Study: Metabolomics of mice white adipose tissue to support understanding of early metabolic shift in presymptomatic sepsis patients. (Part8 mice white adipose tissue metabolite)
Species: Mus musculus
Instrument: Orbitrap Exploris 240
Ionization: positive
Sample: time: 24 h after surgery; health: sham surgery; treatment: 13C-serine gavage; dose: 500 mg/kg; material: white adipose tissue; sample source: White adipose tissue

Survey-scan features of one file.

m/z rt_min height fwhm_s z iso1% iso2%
652.364 6.63 1.8e5 7 - - -
151.075 6.63 1.7e5 3 - - -
521.894 6.63 1.4e5 3 - - -
111.080 6.63 1.3e5 40 - - -
401.287 6.63 1.2e5 4 - - -
99.080 6.63 1.2e5 4 - - -
521.693 6.63 1.1e5 3 - - -
363.249 6.63 9.4e4 3 - - -
761.445 6.64 6.7e5 3 3 129 -
91.054 6.64 4.3e5 3 - - -
176.071 6.64 2.2e5 3 - - -
548.291 6.64 1.7e5 3 - - -
462.291 6.64 1.4e5 3 - - -
568.346 6.64 1.2e5 3 - - -
394.754 6.64 9.2e4 3 - - -
322.915 6.64 8.7e4 140 - - -
262.165 6.65 3.0e5 4 - - -
377.146 6.65 2.9e5 3 - - -
136.076 6.65 7.7e4 3 - - -
334.222 6.66 3.2e5 3 - - -
212.118 6.66 1.8e5 4 - - -
864.196 6.67 6.8e5 3 2 56 -
856.212 6.67 6.2e5 3 2 95 -
855.962 6.67 5.1e5 3 2 148 -
863.946 6.67 3.3e5 3 1 79 -
691.559 6.67 2.9e5 3 - - -
160.133 6.67 2.1e5 3 - - -
484.316 6.67 1.3e5 7 - - -
362.987 6.67 8.7e4 6 - - -
864.448 6.68 6.0e5 3 - - -
828.708 6.68 5.7e5 3 2 154 -
94.553 6.68 3.6e5 3 - - -
240.112 6.68 3.6e5 3 - - -
94.525 6.68 3.3e5 3 - - -
691.760 6.68 3.3e5 4 - - -
203.086 6.68 3.0e5 3 - - -
724.966 6.68 2.7e5 5 2 112 -
717.045 6.68 2.7e5 3 - - -
253.116 6.68 2.6e5 3 - - -
198.160 6.68 2.6e5 4 - - -
